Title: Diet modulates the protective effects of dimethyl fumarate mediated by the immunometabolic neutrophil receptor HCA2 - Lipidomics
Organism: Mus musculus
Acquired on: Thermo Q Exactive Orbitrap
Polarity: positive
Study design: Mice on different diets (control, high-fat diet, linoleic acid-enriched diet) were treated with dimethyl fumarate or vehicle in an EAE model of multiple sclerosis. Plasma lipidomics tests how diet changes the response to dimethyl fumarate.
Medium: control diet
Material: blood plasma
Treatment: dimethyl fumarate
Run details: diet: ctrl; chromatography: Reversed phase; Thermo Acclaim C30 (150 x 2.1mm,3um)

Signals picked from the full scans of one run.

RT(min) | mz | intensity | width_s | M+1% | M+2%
9.98 | 701.409 | 4.9e6 | 16 | 49 | -
9.98 | 439.203 | 4.3e6 | 12 | - | -
9.98 | 844.621 | 4.3e6 | 16 | 51 | 15
9.98 | 726.462 | 3.8e6 | 16 | - | -
9.98 | 667.443 | 1.9e6 | 12 | - | -
9.98 | 1442.999 | 1.7e6 | 12 | 106 | -
9.98 | 1496.030 | 1.5e6 | 12 | - | -
9.98 | 848.615 | 5.7e5 | 19 | - | -
9.98 | 865.528 | 3.2e5 | 12 | - | -
10.03 | 750.544 | 7.4e6 | 29 | 51 | 15
10.03 | 1350.951 | 4.3e6 | 12 | - | -
10.03 | 682.539 | 4.0e6 | 16 | 57 | -
10.03 | 687.496 | 3.9e6 | 16 | 39 | -
10.03 | 651.536 | 2.7e6 | 16 | 48 | -
10.03 | 609.524 | 2.0e6 | 12 | - | -
10.03 | 766.539 | 1.8e6 | 12 | - | -
10.03 | 867.584 | 1.4e6 | 23 | - | -
10.03 | 848.536 | 1.1e6 | 43 | 59 | -
10.03 | 767.629 | 8.3e5 | 12 | - | -
10.03 | 429.373 | 6.4e5 | 12 | - | -
10.03 | 829.556 | 5.2e5 | 26 | - | -
10.07 | 1457.012 | 5.6e6 | 9 | 90 | 49
10.07 | 1454.022 | 4.1e6 | 12 | - | -
10.07 | 764.558 | 4.0e6 | 16 | 47 | -
10.07 | 1436.036 | 2.0e6 | 12 | - | -
10.07 | 886.631 | 1.8e6 | 16 | 44 | -
10.07 | 859.564 | 1.3e6 | 13 | - | -
10.07 | 776.557 | 8.7e5 | 26 | - | -
10.13 | 1540.171 | 7.4e6 | 14 | 81 | 41
10.13 | 862.555 | 7.3e6 | 16 | - | -
10.13 | 1536.176 | 2.3e6 | 13 | 93 | -
10.13 | 879.543 | 1.1e6 | 13 | 49 | -
10.13 | 930.544 | 8.3e5 | 13 | - | -
10.13 | 876.566 | 6.2e5 | 26 | - | -
10.13 | 794.507 | 5.6e5 | 16 | - | -
10.13 | 1534.128 | 5.2e5 | 16 | - | -
10.13 | 998.529 | 3.8e5 | 13 | - | -
10.19 | 718.575 | 8.5e6 | 33 | 42 | 12
10.19 | 1544.166 | 5.9e6 | 16 | 94 | -
10.19 | 820.582 | 5.7e6 | 16 | 50 | -
10.19 | 1567.189 | 5.3e6 | 14 | - | -
10.19 | 1582.181 | 3.3e6 | 14 | 76 | 66
10.19 | 1557.171 | 2.4e6 | 13 | - | -
10.19 | 1552.165 | 1.7e6 | 37 | 96 | -
10.19 | 1577.164 | 1.2e6 | 24 | - | -
10.19 | 1191.363 | 8.3e5 | 23 | - | -
10.25 | 842.604 | 1.4e6 | 23 | - | -
10.30 | 1602.181 | 8.5e6 | 18 | 93 | 54
10.30 | 872.555 | 5.8e6 | 14 | - | -
10.30 | 1615.147 | 1.7e6 | 27 | - | -
10.36 | 924.570 | 9.8e6 | 18 | 53 | -
10.36 | 629.550 | 8.4e6 | 14 | 54 | -
10.36 | 1578.181 | 6.3e6 | 21 | 97 | 55
10.36 | 1644.194 | 6.2e6 | 17 | 113 | 76
10.36 | 1640.164 | 4.9e6 | 14 | 150 | 78
10.36 | 906.605 | 4.0e6 | 16 | - | -
10.36 | 1223.364 | 4.0e6 | 14 | 169 | -
10.36 | 1666.175 | 3.3e6 | 14 | 89 | -
10.36 | 845.590 | 2.1e6 | 17 | 57 | -
10.36 | 1625.160 | 2.0e6 | 14 | 83 | -
10.36 | 1601.171 | 1.7e6 | 24 | - | -
10.36 | 1653.173 | 1.5e6 | 14 | 142 | -
10.36 | 833.653 | 1.5e6 | 27 | - | -
10.36 | 1646.669 | 1.4e6 | 14 | - | -
10.36 | 889.577 | 1.3e6 | 10 | - | -
10.41 | 1468.130 | 9.0e6 | 13 | 95 | -
10.41 | 753.587 | 3.9e6 | 14 | - | -
10.41 | 1590.651 | 3.0e6 | 31 | - | -
10.41 | 1642.672 | 2.2e6 | 10 | - | -
10.41 | 1662.157 | 1.7e6 | 30 | - | -
10.41 | 1638.150 | 1.0e6 | 24 | - | -
10.41 | 1225.875 | 8.1e5 | 21 | - | -
10.48 | 734.638 | 4.1e6 | 13 | - | -
10.48 | 1660.149 | 2.8e6 | 44 | - | -
10.48 | 1616.663 | 2.2e6 | 17 | - | -
10.48 | 1560.124 | 1.8e6 | 17 | - | -
10.48 | 1685.149 | 1.8e6 | 27 | - | -
10.48 | 826.558 | 1.8e6 | 14 | - | -
10.48 | 1649.152 | 1.2e6 | 31 | 91 | -
10.48 | 1609.653 | 9.9e5 | 23 | - | -
10.53 | 1199.865 | 5.9e6 | 10 | 74 | -
10.53 | 843.583 | 5.7e6 | 14 | 47 | -
10.53 | 1586.134 | 5.0e6 | 24 | 78 | -
10.53 | 1504.168 | 5.0e6 | 14 | 84 | -
10.53 | 1579.653 | 5.0e6 | 18 | 56 | -
10.53 | 828.610 | 4.6e6 | 14 | - | -
10.53 | 1149.848 | 4.3e6 | 10 | 72 | -
10.53 | 700.526 | 3.3e6 | 14 | - | -
10.53 | 1428.855 | 2.8e6 | 14 | - | -
10.53 | 1946.435 | 2.4e6 | 14 | 163 | -
10.53 | 2376.733 | 2.3e6 | 14 | - | -
10.53 | 1528.166 | 2.2e6 | 27 | - | -
10.53 | 1993.938 | 2.1e6 | 14 | - | -
10.53 | 1996.446 | 1.8e6 | 20 | - | -
10.53 | 1981.431 | 1.4e6 | 14 | - | -
10.53 | 1614.648 | 1.1e6 | 14 | - | -
10.53 | 1562.137 | 1.1e6 | 30 | - | -
10.58 | 1532.157 | 9.3e6 | 14 | 43 | -
10.58 | 658.540 | 5.4e6 | 14 | - | -
10.58 | 2327.729 | 4.3e6 | 14 | - | -
10.58 | 1959.441 | 4.0e6 | 14 | 120 | -
10.58 | 1529.637 | 3.7e6 | 14 | 100 | -
10.58 | 798.544 | 2.9e6 | 16 | 46 | -
10.58 | 726.542 | 2.1e6 | 16 | - | -
10.58 | 1564.133 | 1.7e6 | 14 | - | -
10.58 | 1608.119 | 1.5e6 | 14 | - | -
10.58 | 1540.130 | 1.1e6 | 18 | - | -
10.58 | 1964.924 | 1.1e6 | 14 | - | -
10.64 | 850.553 | 8.9e6 | 20 | 43 | -
10.64 | 760.493 | 6.9e6 | 16 | - | -
10.64 | 1921.933 | 6.8e6 | 14 | - | -
10.64 | 1956.926 | 5.9e6 | 18 | 37 | -
10.64 | 1611.134 | 4.5e6 | 16 | - | -
10.64 | 1576.138 | 3.6e6 | 14 | - | -
10.64 | 760.698 | 3.5e6 | 16 | - | -
10.64 | 822.597 | 3.2e6 | 30 | 67 | -
10.64 | 1934.940 | 2.3e6 | 14 | 172 | -
10.64 | 760.453 | 1.9e6 | 14 | - | -
10.64 | 824.615 | 1.9e6 | 30 | - | -
10.64 | 2329.743 | 1.7e6 | 13 | - | -
10.64 | 1990.423 | 8.6e5 | 14 | 155 | -
10.70 | 809.586 | 9.9e6 | 14 | - | -
10.70 | 1556.155 | 6.8e6 | 13 | 44 | -
10.70 | 1175.364 | 6.1e6 | 10 | 98 | -
10.70 | 1556.657 | 5.0e6 | 13 | - | -
10.70 | 1555.154 | 4.4e6 | 20 | - | -
10.75 | 1480.888 | 7.1e6 | 14 | 73 | -
10.75 | 1997.958 | 6.9e6 | 28 | - | -
10.75 | 1582.175 | 5.4e6 | 14 | - | -
10.75 | 2377.740 | 3.6e6 | 20 | - | -
10.75 | 1497.914 | 3.0e6 | 14 | 101 | -
10.75 | 706.575 | 2.1e6 | 13 | - | -
10.81 | 603.535 | 8.0e6 | 17 | 49 | -
10.81 | 792.556 | 7.9e6 | 13 | 79 | -
10.81 | 2011.468 | 5.8e6 | 20 | - | -
10.81 | 1602.142 | 5.4e6 | 13 | 122 | -
10.81 | 2417.774 | 4.9e6 | 20 | - | -
10.81 | 1612.146 | 4.0e6 | 27 | 107 | 61
10.81 | 2415.259 | 3.4e6 | 34 | 155 | -
10.81 | 819.583 | 2.3e6 | 13 | - | -
10.81 | 2034.970 | 2.3e6 | 17 | 213 | -
10.81 | 651.535 | 1.9e6 | 13 | - | -
10.81 | 2462.759 | 1.3e6 | 17 | - | -
10.87 | 1226.887 | 9.4e6 | 17 | 84 | -
10.87 | 757.623 | 8.6e6 | 20 | 45 | -
10.87 | 2024.980 | 7.3e6 | 17 | 182 | -
10.87 | 2431.283 | 7.3e6 | 17 | - | -
10.87 | 2427.261 | 6.8e6 | 14 | 172 | -
10.87 | 2443.782 | 3.8e6 | 13 | - | -
10.87 | 2418.270 | 3.8e6 | 17 | 82 | -
10.87 | 2405.278 | 3.7e6 | 31 | - | -
10.87 | 815.614 | 3.5e6 | 14 | - | -
10.87 | 2858.563 | 3.5e6 | 10 | - | -
10.87 | 2465.771 | 3.4e6 | 13 | - | -
10.87 | 2021.959 | 2.6e6 | 17 | 233 | -
10.87 | 2439.759 | 2.4e6 | 17 | 236 | -
10.87 | 2044.457 | 2.3e6 | 14 | 85 | -
10.87 | 2448.763 | 2.1e6 | 13 | 78 | -
10.87 | 2456.778 | 2.0e6 | 13 | - | -
10.87 | 2044.967 | 1.8e6 | 17 | - | -
10.87 | 2422.762 | 1.8e6 | 14 | - | -
10.87 | 1648.654 | 1.8e6 | 17 | - | -
10.93 | 1631.180 | 9.6e6 | 17 | 170 | -
10.93 | 2046.973 | 7.5e6 | 13 | 233 | -
10.93 | 2082.966 | 3.5e6 | 13 | - | -
10.93 | 2081.464 | 3.0e6 | 13 | - | -
10.93 | 821.589 | 2.7e6 | 17 | 130 | -
10.93 | 2475.757 | 2.2e6 | 13 | - | -
10.93 | 2059.973 | 1.6e6 | 13 | - | -
10.93 | 2056.450 | 1.2e6 | 14 | 150 | -
10.98 | 900.567 | 7.6e6 | 9 | - | -
10.98 | 796.618 | 4.7e6 | 19 | - | -
10.98 | 1710.161 | 3.7e6 | 13 | 139 | -
10.98 | 1669.193 | 3.6e6 | 9 | - | -
10.98 | 848.553 | 3.2e6 | 17 | 54 | -
10.98 | 1676.172 | 2.1e6 | 16 | - | -
10.98 | 2060.478 | 1.9e6 | 13 | - | -
11.03 | 2012.475 | 8.0e6 | 20 | - | -
11.03 | 2011.971 | 7.4e6 | 20 | 89 | -
11.03 | 1607.681 | 6.7e6 | 13 | - | -
11.03 | 1608.184 | 6.0e6 | 28 | 46 | -
11.03 | 1620.683 | 5.5e6 | 20 | - | -
11.03 | 2417.268 | 5.3e6 | 20 | - | -
11.03 | 1213.376 | 4.6e6 | 12 | - | -
11.03 | 848.617 | 4.3e6 | 12 | - | -
11.03 | 748.587 | 3.9e6 | 17 | - | -
11.08 | 634.540 | 6.4e6 | 12 | 41 | -
11.08 | 1990.476 | 6.0e6 | 17 | - | -
11.08 | 2404.772 | 5.5e6 | 14 | 132 | 84
11.08 | 1990.976 | 5.2e6 | 17 | - | -
11.08 | 1999.477 | 4.7e6 | 26 | 190 | -
11.08 | 2406.275 | 4.3e6 | 24 | 56 | -
11.08 | 718.536 | 3.2e6 | 15 | - | -
11.08 | 617.514 | 3.1e6 | 14 | - | -
11.08 | 2391.764 | 3.1e6 | 17 | 298 | -
11.08 | 2408.778 | 1.7e6 | 30 | - | -
11.08 | 1549.193 | 1.3e6 | 17 | - | -
11.14 | 2752.087 | 9.5e6 | 11 | 48 | -
11.14 | 1978.982 | 7.3e6 | 20 | - | -
11.14 | 2368.778 | 4.6e6 | 14 | 318 | -
11.14 | 786.741 | 4.5e6 | 20 | - | -
11.14 | 1572.366 | 3.7e6 | 14 | 101 | -
11.14 | 2378.260 | 3.5e6 | 14 | 57 | -
11.14 | 2373.769 | 3.4e6 | 14 | - | -
11.14 | 393.042 | 3.0e6 | 14 | 45 | -
11.14 | 393.293 | 2.8e6 | 14 | - | -
11.14 | 269.847 | 1.1e6 | 14 | - | -
11.14 | 263.362 | 7.9e5 | 11 | - | -
11.18 | 1975.977 | 8.0e6 | 14 | 244 | -
11.18 | 1964.995 | 7.6e6 | 11 | 251 | -
11.18 | 2762.578 | 7.3e6 | 11 | 136 | 62
11.18 | 2751.588 | 6.4e6 | 11 | 110 | -
11.18 | 1571.980 | 6.2e6 | 14 | 101 | -
11.18 | 1572.408 | 5.8e6 | 14 | 97 | -
11.18 | 2763.075 | 5.1e6 | 11 | 192 | -
11.18 | 797.593 | 3.6e6 | 27 | - | -
11.18 | 787.484 | 3.5e6 | 17 | - | -
11.18 | 1984.968 | 3.1e6 | 14 | 65 | -
11.18 | 1984.473 | 3.0e6 | 11 | 74 | -
11.18 | 2377.765 | 3.0e6 | 14 | 90 | -
11.18 | 262.085 | 1.6e6 | 11 | - | -
11.18 | 269.918 | 1.3e6 | 11 | - | -
11.18 | 262.195 | 1.2e6 | 11 | - | -
11.18 | 264.694 | 9.8e5 | 11 | - | -
11.18 | 263.306 | 9.0e5 | 11 | - | -
11.18 | 264.471 | 8.7e5 | 14 | - | -
11.22 | 2773.563 | 6.5e6 | 11 | 116 | 78
11.22 | 1599.651 | 6.5e6 | 14 | - | -
11.22 | 1190.392 | 6.3e6 | 20 | 165 | -
11.22 | 2773.065 | 5.1e6 | 14 | 158 | -
11.22 | 1191.889 | 4.0e6 | 20 | - | -
11.22 | 264.527 | 2.4e6 | 14 | - | -
11.22 | 1192.393 | 2.2e6 | 17 | - | -
11.22 | 744.552 | 1.9e6 | 14 | - | -
11.22 | 264.639 | 1.8e6 | 14 | - | -
11.22 | 2386.764 | 1.7e6 | 10 | - | -
11.22 | 264.583 | 1.6e6 | 14 | - | -
11.22 | 2414.260 | 1.5e6 | 26 | 192 | -
11.27 | 1986.968 | 9.3e6 | 20 | 243 | -
11.27 | 1604.197 | 3.3e6 | 14 | 131 | 79
11.31 | 2021.970 | 5.5e6 | 12 | - | -
11.31 | 798.089 | 3.9e6 | 27 | - | -
11.31 | 1586.659 | 3.4e6 | 12 | - | -
11.31 | 2023.463 | 2.3e6 | 15 | - | -
11.31 | 1581.161 | 1.7e6 | 12 | - | -
11.31 | 2016.948 | 1.5e6 | 9 | - | -
11.37 | 1577.124 | 5.0e6 | 12 | 76 | 43
11.37 | 1662.162 | 4.5e6 | 16 | 104 | 53
11.37 | 637.555 | 3.3e6 | 16 | - | -
11.37 | 1628.172 | 3.0e6 | 12 | 128 | 58
11.37 | 1235.377 | 2.9e6 | 13 | 133 | -
11.37 | 1628.670 | 2.9e6 | 12 | 132 | -
11.37 | 790.532 | 2.0e6 | 13 | - | -
11.37 | 1597.647 | 1.8e6 | 16 | - | -
11.37 | 1637.162 | 1.7e6 | 10 | - | -
11.37 | 1568.163 | 1.6e6 | 19 | - | -
11.37 | 1468.889 | 1.5e6 | 13 | - | -
11.37 | 1644.164 | 1.4e6 | 13 | - | -
11.37 | 1662.666 | 1.4e6 | 13 | - | -
11.37 | 882.604 | 1.4e6 | 13 | - | -
11.37 | 1624.662 | 1.2e6 | 12 | - | -
11.37 | 749.507 | 9.8e5 | 19 | - | -
11.42 | 824.557 | 4.6e6 | 22 | 51 | 17
11.42 | 605.551 | 3.6e6 | 16 | 50 | -
11.42 | 809.085 | 3.3e6 | 21 | 30 | -
11.42 | 1599.102 | 2.1e6 | 9 | 58 | -
11.42 | 806.569 | 1.7e6 | 79 | 64 | -
11.42 | 1213.376 | 1.5e6 | 16 | 116 | -
11.42 | 890.588 | 1.4e6 | 18 | - | -
11.42 | 840.587 | 1.2e6 | 12 | - | -
11.42 | 1269.366 | 1.2e6 | 9 | 98 | -
11.42 | 1485.915 | 9.9e5 | 9 | 66 | -
11.42 | 1651.170 | 8.5e5 | 13 | - | -
11.42 | 1188.376 | 8.0e5 | 9 | 101 | -
11.42 | 1490.870 | 7.5e5 | 12 | - | -
11.42 | 1247.878 | 6.7e5 | 9 | 76 | -
11.42 | 1730.149 | 5.3e5 | 16 | - | -
11.42 | 1566.144 | 5.2e5 | 16 | - | -
11.47 | 832.582 | 9.3e6 | 25 | 53 | -
11.47 | 893.561 | 2.6e6 | 22 | 57 | -
11.47 | 944.559 | 2.6e6 | 18 | 48 | -
11.47 | 827.590 | 1.7e6 | 13 | - | -
11.47 | 845.651 | 1.3e6 | 12 | - | -
11.47 | 1012.545 | 1.2e6 | 16 | - | -
11.47 | 866.538 | 1.2e6 | 18 | - | -
11.47 | 611.542 | 9.2e5 | 13 | - | -
11.47 | 1656.196 | 8.5e5 | 10 | - | -
11.47 | 831.639 | 8.2e5 | 18 | - | -
11.53 | 870.598 | 3.3e6 | 16 | 53 | -
11.53 | 900.573 | 1.3e6 | 19 | 63 | -
11.53 | 771.643 | 9.1e5 | 16 | 52 | -
11.53 | 1500.917 | 7.1e5 | 12 | 85 | -
11.53 | 856.581 | 6.8e5 | 38 | - | -
11.53 | 639.497 | 4.3e5 | 13 | - | -
11.53 | 1206.895 | 4.2e5 | 16 | - | -
11.58 | 745.623 | 3.3e6 | 19 | 48 | 12
11.58 | 783.574 | 2.5e6 | 76 | - | -
11.58 | 870.661 | 1.7e6 | 16 | - | -
11.58 | 663.498 | 1.4e6 | 12 | - | -
11.58 | 771.573 | 1.1e6 | 12 | - | -
11.58 | 1449.090 | 9.0e5 | 12 | 80 | 77
11.58 | 658.539 | 8.1e5 | 12 | - | -
11.58 | 767.608 | 7.2e5 | 12 | - | -
11.58 | 892.637 | 5.4e5 | 12 | - | -
11.58 | 629.551 | 3.9e5 | 12 | - | -
11.63 | 766.538 | 5.9e6 | 16 | 41 | -
11.63 | 689.513 | 4.7e6 | 16 | 51 | -
11.63 | 1530.149 | 3.5e6 | 12 | 91 | -
11.63 | 788.520 | 2.6e6 | 13 | - | -
11.63 | 835.667 | 2.2e6 | 16 | - | -
11.63 | 1475.107 | 2.1e6 | 12 | 91 | 46
11.63 | 1552.130 | 2.0e6 | 12 | 90 | -
11.63 | 826.622 | 2.0e6 | 19 | - | -
11.63 | 740.557 | 2.0e6 | 16 | 46 | -
11.63 | 1574.112 | 1.9e6 | 9 | 92 | -
11.63 | 884.616 | 1.7e6 | 16 | 47 | -
11.63 | 780.552 | 1.2e6 | 89 | 50 | -
11.63 | 1442.875 | 1.1e6 | 16 | 84 | -
11.63 | 758.606 | 9.4e5 | 16 | 42 | -
11.63 | 665.514 | 7.2e5 | 19 | - | -
11.63 | 1465.858 | 6.0e5 | 16 | - | -
11.63 | 857.649 | 5.7e5 | 12 | - | -
11.63 | 804.550 | 5.0e5 | 98 | - | -
11.63 | 660.558 | 3.9e5 | 22 | - | -
11.67 | 846.637 | 4.0e6 | 16 | 49 | -
11.67 | 844.619 | 3.7e6 | 19 | 45 | -
11.67 | 684.557 | 3.2e6 | 13 | 52 | -
11.67 | 752.561 | 2.3e6 | 19 | 51 | -
11.67 | 667.530 | 1.4e6 | 13 | - | -
11.67 | 1581.163 | 1.3e6 | 13 | - | -
11.67 | 1600.123 | 1.3e6 | 13 | 91 | 82
11.67 | 864.573 | 9.9e5 | 28 | 38 | -
11.73 | 796.584 | 5.7e6 | 20 | - | -
11.73 | 1620.193 | 5.4e6 | 16 | 98 | 76
11.73 | 1556.163 | 3.5e6 | 10 | 89 | 53
11.73 | 982.690 | 2.6e6 | 13 | 60 | -
11.73 | 1578.144 | 2.0e6 | 16 | 76 | -
11.73 | 926.588 | 1.8e6 | 16 | 54 | -
11.73 | 1644.191 | 1.8e6 | 16 | 126 | -
11.73 | 766.573 | 1.4e6 | 20 | 44 | -
11.73 | 1501.123 | 1.3e6 | 23 | 121 | -
11.73 | 1252.906 | 1.2e6 | 14 | 89 | -
11.73 | 829.678 | 7.7e5 | 16 | 45 | -
11.73 | 1239.400 | 7.7e5 | 14 | 106 | -
11.73 | 655.566 | 5.7e5 | 16 | - | -
11.73 | 1660.218 | 5.3e5 | 27 | - | -
11.73 | 874.573 | 5.3e5 | 22 | - | -
11.73 | 1215.895 | 5.0e5 | 29 | - | -
11.73 | 781.645 | 4.5e5 | 13 | - | -
11.73 | 1335.856 | 2.7e5 | 13 | - | -
11.79 | 1588.165 | 6.6e6 | 14 | 97 | 48
11.79 | 1598.212 | 6.3e6 | 16 | 84 | 45
11.79 | 842.603 | 5.0e6 | 19 | 50 | -
11.79 | 850.572 | 3.0e6 | 19 | 50 | 20
11.79 | 1610.143 | 2.9e6 | 13 | 107 | 72
11.79 | 1670.210 | 2.9e6 | 14 | 110 | 74
11.79 | 1240.402 | 2.6e6 | 14 | 131 | -
11.79 | 835.099 | 1.7e6 | 16 | - | -
11.79 | 1633.238 | 1.6e6 | 14 | 77 | -
11.79 | 1714.194 | 1.4e6 | 16 | 107 | -
11.79 | 1586.222 | 1.3e6 | 14 | 119 | -
11.79 | 1654.216 | 1.2e6 | 14 | 68 | 71
11.79 | 1563.158 | 1.1e6 | 16 | 74 | 43
11.79 | 802.580 | 1.1e6 | 16 | 56 | -
11.79 | 1688.184 | 9.8e5 | 16 | 94 | -
11.79 | 871.665 | 8.7e5 | 34 | 47 | -
11.79 | 1274.397 | 8.6e5 | 14 | 114 | -
11.79 | 1242.412 | 8.6e5 | 10 | - | -
11.79 | 824.109 | 8.3e5 | 13 | - | -
11.79 | 916.599 | 8.0e5 | 32 | - | -
11.79 | 754.616 | 7.0e5 | 43 | - | -
11.79 | 1584.127 | 6.2e5 | 16 | 77 | -
11.79 | 1226.891 | 6.0e5 | 23 | 224 | -
11.79 | 1261.387 | 5.9e5 | 16 | 101 | -
11.79 | 1615.175 | 5.4e5 | 14 | - | -
11.79 | 775.528 | 5.3e5 | 19 | - | -
11.79 | 1617.178 | 4.8e5 | 16 | - | -
11.79 | 1221.399 | 4.7e5 | 19 | - | -
11.79 | 1231.900 | 4.6e5 | 14 | 117 | -
11.79 | 1620.679 | 3.6e5 | 14 | - | -
11.79 | 1207.394 | 3.2e5 | 31 | - | -
11.85 | 797.655 | 6.0e6 | 16 | 55 | 15
11.85 | 798.542 | 3.6e6 | 13 | 53 | -
11.85 | 635.541 | 2.7e6 | 22 | 39 | -
11.85 | 1632.128 | 2.1e6 | 13 | 87 | -
11.85 | 919.576 | 1.9e6 | 25 | 57 | 21
11.85 | 970.574 | 1.8e6 | 27 | 52 | -
11.85 | 820.522 | 1.7e6 | 13 | 53 | -
11.85 | 1008.706 | 7.9e5 | 9 | - | -
11.85 | 888.509 | 7.9e5 | 9 | - | -
11.85 | 1607.220 | 7.3e5 | 16 | - | -
11.85 | 821.592 | 4.9e5 | 28 | 123 | -
11.85 | 956.496 | 3.6e5 | 13 | - | -
11.85 | 984.589 | 2.9e5 | 32 | - | -
11.90 | 790.612 | 9.4e6 | 22 | 49 | 12
11.90 | 613.556 | 2.6e6 | 18 | 44 | -
11.90 | 819.640 | 1.1e6 | 13 | - | -
11.90 | 1554.186 | 1.0e6 | 15 | 105 | -
11.90 | 892.559 | 1.0e6 | 25 | - | -
11.90 | 1628.192 | 9.1e5 | 22 | 101 | -
